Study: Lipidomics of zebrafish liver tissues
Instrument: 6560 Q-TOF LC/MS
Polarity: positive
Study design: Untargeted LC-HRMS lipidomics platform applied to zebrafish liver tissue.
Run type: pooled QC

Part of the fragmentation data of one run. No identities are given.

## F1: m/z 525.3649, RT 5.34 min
89.0601 : 999 / 177.1099 : 952 / 386.1755 : 402 / 443.3029 : 778 / 451.1973 : 227 / 465.2377 : 587

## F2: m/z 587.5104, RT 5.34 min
101.1120 : 65 / 207.0986 : 174 / 250.1786 : 999 / 251.1766 : 69 / 252.9891 : 83 / 323.1435 : 133 / 383.2206 : 61 / 425.2159 : 68 / 541.5020 : 61

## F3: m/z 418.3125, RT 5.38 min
71.0859 : 999 / 85.0994 : 323 / 137.0565 : 46 / 149.0228 : 887 / 418.3098 : 143

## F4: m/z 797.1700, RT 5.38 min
184.0736 : 461 / 279.1907 : 119 / 357.0642 : 100 / 387.2745 : 40 / 481.3610 : 72 / 655.4763 : 80 / 779.5321 : 107 / 797.1599 : 999

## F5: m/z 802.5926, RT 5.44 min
86.0964 : 62 / 184.0718 : 999 / 219.1740 : 117 / 229.1394 : 57 / 341.0135 : 57 / 342.0192 : 73 / 429.0871 : 58 / 744.4832 : 74 / 760.4547 : 92 / 802.5994 : 508

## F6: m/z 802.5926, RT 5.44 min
113.0596 : 308 / 157.0856 : 123 / 184.0735 : 866 / 219.1770 : 183 / 355.1805 : 88 / 593.4344 : 162 / 614.2815 : 269 / 632.4103 : 80 / 784.5925 : 90 / 802.5945 : 999

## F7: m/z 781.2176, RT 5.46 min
98.9842 : 470 / 151.0396 : 394 / 184.0717 : 999 / 285.0475 : 534 / 356.0679 : 446 / 358.0764 : 688 / 359.0662 : 400 / 432.0832 : 553 / 433.0736 : 491 / 468.2670 : 427

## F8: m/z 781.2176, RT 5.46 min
140.0629 : 473 / 149.0671 : 273 / 299.0777 : 196 / 313.2546 : 335 / 357.0643 : 365 / 432.0812 : 381 / 441.2943 : 186 / 447.1152 : 463 / 448.1150 : 211 / 781.2262 : 999

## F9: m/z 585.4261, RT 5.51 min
71.0502 : 663 / 125.0608 : 937 / 134.0894 : 525 / 139.1172 : 466 / 161.1301 : 813 / 187.1478 : 999 / 238.0751 : 492 / 290.1464 : 707 / 404.9773 : 558 / 497.0090 : 609

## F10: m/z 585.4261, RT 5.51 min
89.0608 : 670 / 113.0591 : 999 / 174.1347 : 547 / 199.1469 : 540 / 227.1234 : 550 / 240.0801 : 712 / 257.1740 : 525 / 343.2570 : 703 / 371.2217 : 993 / 415.2975 : 447

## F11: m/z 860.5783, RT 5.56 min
97.0665 : 95 / 119.0841 : 83 / 184.0741 : 999 / 314.2760 : 108 / 481.9781 : 71 / 599.4976 : 95 / 600.5034 : 508 / 801.4439 : 93 / 802.5366 : 693 / 803.5417 : 240

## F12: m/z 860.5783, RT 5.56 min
174.1292 : 66 / 184.0717 : 110 / 192.8256 : 79 / 269.2227 : 125 / 359.1811 : 55 / 599.5097 : 96 / 600.5018 : 856 / 601.5034 : 198 / 802.5379 : 999 / 803.5323 : 199

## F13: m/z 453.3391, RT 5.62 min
101.0553 : 97 / 128.1417 : 182 / 149.1010 : 52 / 187.0356 : 999 / 227.0809 : 109 / 240.1518 : 443 / 301.1616 : 248 / 369.1270 : 45 / 371.1581 : 76 / 453.3337 : 67

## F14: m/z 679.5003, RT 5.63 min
123.0393 : 160 / 149.0950 : 147 / 259.2484 : 186 / 287.0657 : 134 / 293.2822 : 219 / 313.2686 : 126 / 341.2089 : 176 / 429.2397 : 115 / 503.3099 : 149 / 679.4962 : 999

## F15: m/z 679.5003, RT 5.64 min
313.2715 : 152 / 351.2515 : 111 / 355.2854 : 166 / 367.1965 : 103 / 504.1012 : 105 / 512.2686 : 121 / 536.4788 : 102 / 661.5332 : 255 / 662.5361 : 139 / 679.4960 : 999

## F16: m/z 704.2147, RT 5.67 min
139.1493 : 106 / 149.1287 : 384 / 184.0747 : 139 / 207.0295 : 109 / 267.0022 : 134 / 281.0523 : 152 / 297.0861 : 105 / 341.0179 : 91 / 355.0698 : 999 / 429.0822 : 96

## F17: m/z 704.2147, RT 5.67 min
73.0463 : 489 / 356.0742 : 261 / 371.0996 : 999 / 372.1024 : 288 / 398.3000 : 376 / 429.0859 : 268 / 445.1180 : 252 / 453.4002 : 268 / 574.4821 : 318 / 687.4844 : 460

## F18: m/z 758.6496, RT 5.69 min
86.0600 : 174 / 184.0703 : 97 / 315.3394 : 999 / 316.3403 : 102 / 333.3462 : 85 / 339.2879 : 84 / 346.3250 : 160 / 570.5460 : 67 / 685.5638 : 134 / 699.4367 : 215

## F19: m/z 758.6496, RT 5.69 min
315.3376 : 999 / 316.3399 : 86 / 333.3568 : 47 / 570.5500 : 278 / 575.4359 : 37 / 741.5163 : 52

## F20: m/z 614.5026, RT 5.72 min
109.0993 : 373 / 197.1328 : 431 / 285.2408 : 388 / 327.2906 : 648 / 328.2886 : 428 / 340.2938 : 314 / 357.0625 : 399 / 372.1019 : 271 / 415.2552 : 999 / 597.4509 : 310

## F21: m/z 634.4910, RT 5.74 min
184.0734 : 455 / 314.2747 : 999 / 339.2821 : 811 / 616.4980 : 533

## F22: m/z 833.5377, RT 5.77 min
184.0703 : 999 / 207.9956 : 330 / 354.1116 : 243 / 355.0678 : 161 / 367.1971 : 234 / 492.4791 : 143 / 649.5170 : 351 / 710.5027 : 66 / 788.5187 : 240 / 816.5469 : 102

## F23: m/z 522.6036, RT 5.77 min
100.1121 : 206 / 184.0740 : 132 / 255.1143 : 88 / 522.5972 : 999

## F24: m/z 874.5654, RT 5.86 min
104.1070 : 69 / 184.0741 : 84 / 186.0784 : 213 / 787.4778 : 33 / 874.5764 : 999

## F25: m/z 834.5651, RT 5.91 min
135.0455 : 336 / 164.0085 : 449 / 184.0714 : 999 / 185.0768 : 581 / 468.0923 : 303 / 649.5208 : 503 / 651.5417 : 174 / 675.4875 : 244 / 693.4847 : 464 / 783.5087 : 170

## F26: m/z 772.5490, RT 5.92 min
73.0661 : 47 / 86.0975 : 275 / 135.1147 : 66 / 147.0681 : 37 / 184.0729 : 999 / 772.5384 : 135

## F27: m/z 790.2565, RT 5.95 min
86.0949 : 346 / 184.0734 : 999 / 268.9763 : 391 / 281.0507 : 313 / 355.0675 : 559 / 429.0863 : 532 / 445.1229 : 341 / 649.5092 : 473 / 731.4637 : 522 / 772.4918 : 262

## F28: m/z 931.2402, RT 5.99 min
184.0725 : 232 / 261.0337 : 834 / 298.0778 : 391 / 357.0745 : 424 / 358.0629 : 452 / 373.1027 : 297 / 376.0916 : 386 / 435.0860 : 320 / 653.5472 : 999 / 715.5067 : 241

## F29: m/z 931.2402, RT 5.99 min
75.0434 : 546 / 344.0126 : 989 / 373.1029 : 277 / 376.0940 : 490 / 510.1116 : 482 / 523.1223 : 999 / 653.5508 : 450 / 896.2296 : 305

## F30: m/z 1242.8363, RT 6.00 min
86.0966 : 492 / 146.9794 : 183 / 743.4625 : 273 / 794.4708 : 307 / 802.5369 : 701 / 803.5413 : 491 / 828.5516 : 177 / 852.5532 : 999 / 853.5455 : 418 / 854.5430 : 260

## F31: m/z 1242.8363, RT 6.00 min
146.9784 : 284 / 758.5614 : 111 / 781.5599 : 58 / 802.5390 : 580 / 803.5417 : 182 / 831.5576 : 88 / 852.5483 : 999 / 853.5464 : 676 / 855.5634 : 111 / 864.5461 : 166

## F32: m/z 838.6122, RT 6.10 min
69.0689 : 85 / 79.0525 : 65 / 86.0938 : 104 / 149.0940 : 79 / 184.0726 : 999 / 653.5508 : 845 / 654.5472 : 271 / 697.5159 : 175 / 780.5544 : 607 / 781.5518 : 146

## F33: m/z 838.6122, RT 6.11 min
155.0077 : 122 / 184.0743 : 135 / 653.5476 : 628 / 654.5493 : 41 / 655.4042 : 34 / 697.5186 : 128 / 698.5110 : 84 / 780.5522 : 999 / 781.5589 : 181 / 829.5430 : 78

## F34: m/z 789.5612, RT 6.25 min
184.0732 : 104 / 649.5208 : 999

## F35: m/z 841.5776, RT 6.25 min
185.0801 : 195 / 218.0556 : 409 / 646.4927 : 369 / 659.4965 : 415 / 771.4964 : 348 / 783.4977 : 999 / 783.5742 : 390 / 784.5771 : 285 / 796.4930 : 156 / 829.5598 : 871

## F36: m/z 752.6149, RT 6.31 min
184.0722 : 999 / 611.5019 : 200 / 612.5038 : 53 / 752.6060 : 339

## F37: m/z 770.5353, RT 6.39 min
81.0690 : 222 / 87.0929 : 188 / 145.9942 : 319 / 164.0058 : 315 / 184.0715 : 882 / 587.4848 : 203 / 629.4919 : 493 / 629.5351 : 207 / 727.4655 : 999 / 728.4740 : 466

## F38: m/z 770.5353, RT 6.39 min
131.0688 : 496 / 184.0715 : 999 / 343.3054 : 296 / 480.2755 : 141 / 629.4866 : 251 / 629.5314 : 425 / 727.4600 : 220

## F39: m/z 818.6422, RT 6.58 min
124.9994 : 88 / 184.0743 : 942 / 185.0714 : 38 / 354.2770 : 63 / 526.2916 : 42 / 677.5529 : 999 / 678.5549 : 180 / 723.4977 : 45 / 760.5863 : 391 / 761.5911 : 113

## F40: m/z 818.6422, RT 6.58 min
86.0970 : 41 / 135.1129 : 87 / 184.0711 : 142 / 490.0566 : 53 / 677.5512 : 999 / 678.5535 : 403 / 760.5850 : 691 / 761.4700 : 32 / 761.5964 : 124 / 800.5692 : 89

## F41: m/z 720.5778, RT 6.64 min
86.0970 : 32 / 184.0727 : 999 / 185.0747 : 53 / 579.5253 : 232 / 580.5226 : 64

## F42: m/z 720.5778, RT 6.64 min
71.0716 : 60 / 184.0727 : 709 / 185.0720 : 60 / 186.0794 : 60 / 578.5261 : 255 / 579.5253 : 999 / 580.5237 : 47 / 639.4988 : 266

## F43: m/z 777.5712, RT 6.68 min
184.0723 : 999 / 185.0771 : 234 / 186.0779 : 135 / 385.2749 : 742 / 386.2770 : 948 / 392.2936 : 987 / 393.2969 : 892 / 509.2824 : 177 / 636.5423 : 305 / 637.5524 : 236

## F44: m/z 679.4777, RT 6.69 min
77.0374 : 88 / 401.2741 : 150 / 563.4639 : 52 / 644.3961 : 69 / 663.4577 : 192 / 679.4695 : 999

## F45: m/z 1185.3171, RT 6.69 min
221.0836 : 654 / 281.0495 : 513 / 282.0525 : 264 / 295.0983 : 247 / 355.0703 : 999 / 369.1225 : 190 / 429.0852 : 440 / 503.1090 : 278 / 504.1028 : 154 / 737.5071 : 128

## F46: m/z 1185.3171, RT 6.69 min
221.0823 : 140 / 222.0864 : 206 / 281.0525 : 495 / 355.0715 : 681 / 369.1266 : 124 / 429.0887 : 999 / 503.1093 : 250 / 766.5633 : 155 / 1139.1185 : 157 / 1185.3086 : 205

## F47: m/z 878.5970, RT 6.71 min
184.0759 : 275 / 211.1505 : 216 / 237.0733 : 100 / 563.4198 : 72 / 573.3940 : 219 / 736.4863 : 91 / 744.8424 : 172 / 796.5860 : 180 / 803.4105 : 88 / 878.6002 : 999

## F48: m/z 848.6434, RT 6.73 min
69.0700 : 430 / 184.0733 : 356 / 686.6185 : 131 / 690.4974 : 119 / 707.5720 : 86 / 753.5283 : 160 / 789.6130 : 266 / 790.6219 : 871 / 810.5925 : 299 / 848.6343 : 999

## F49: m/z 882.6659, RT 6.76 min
184.0728 : 215 / 185.0766 : 89 / 281.0069 : 44 / 788.6123 : 73 / 882.6537 : 999

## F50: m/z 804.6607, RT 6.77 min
104.1020 : 69 / 184.0723 : 999 / 265.2570 : 79 / 335.3243 : 80 / 387.2893 : 75 / 624.5910 : 172 / 625.5847 : 77 / 642.6060 : 318 / 643.6069 : 197 / 745.4685 : 173

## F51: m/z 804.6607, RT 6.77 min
184.0737 : 480 / 387.2892 : 211 / 485.3176 : 105 / 606.5817 : 138 / 624.5977 : 327 / 642.6012 : 999 / 643.5965 : 132 / 663.5530 : 164 / 746.6002 : 200 / 796.5853 : 139

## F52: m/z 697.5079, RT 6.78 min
96.0905 : 93 / 104.9927 : 193 / 353.3053 : 64 / 615.4964 : 999 / 616.4987 : 186

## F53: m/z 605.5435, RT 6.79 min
299.2592 : 399 / 300.2665 : 49 / 345.3289 : 135 / 346.3325 : 999 / 517.4662 : 196 / 570.5468 : 448 / 605.5502 : 896

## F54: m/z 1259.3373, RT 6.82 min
221.0888 : 561 / 281.0532 : 295 / 282.0450 : 227 / 295.0999 : 110 / 355.0714 : 999 / 415.0358 : 128 / 429.0901 : 756 / 430.0796 : 188 / 503.1079 : 419 / 725.1630 : 114

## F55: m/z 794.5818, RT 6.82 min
104.1065 : 120 / 131.0831 : 80 / 132.0870 : 81 / 164.0085 : 51 / 184.0702 : 70 / 250.2529 : 86 / 614.5864 : 303 / 653.5511 : 652 / 654.5535 : 114 / 794.5782 : 999

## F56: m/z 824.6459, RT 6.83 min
73.0475 : 34 / 86.0961 : 51 / 104.1084 : 39 / 146.9808 : 69 / 184.0729 : 999 / 185.0772 : 206 / 641.5475 : 76 / 644.5995 : 32 / 765.5388 : 53 / 806.6583 : 34

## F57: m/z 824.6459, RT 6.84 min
104.1040 : 48 / 146.9829 : 93 / 184.0728 : 999 / 185.0756 : 116 / 391.3442 : 50 / 653.5284 : 43 / 765.5331 : 98 / 806.6555 : 39 / 810.5967 : 58 / 811.5972 : 50

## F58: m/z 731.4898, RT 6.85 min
70.9945 : 492 / 184.0729 : 405 / 307.1070 : 264 / 363.1679 : 406 / 379.1484 : 526 / 419.2346 : 719 / 420.2344 : 145 / 475.2968 : 999 / 545.2888 : 171 / 675.4193 : 382

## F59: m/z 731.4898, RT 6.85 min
70.0476 : 35 / 85.1024 : 43 / 184.0767 : 81 / 307.1945 : 54 / 379.1455 : 133 / 419.2382 : 49 / 475.2935 : 59 / 545.2876 : 94 / 676.4258 : 43 / 731.4860 : 999

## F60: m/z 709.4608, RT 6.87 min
64.9770 : 84 / 255.0505 : 309 / 283.0443 : 60 / 309.0824 : 75 / 435.2607 : 61 / 467.1919 : 171 / 523.2549 : 378 / 524.2507 : 72 / 675.5971 : 94 / 709.4533 : 999
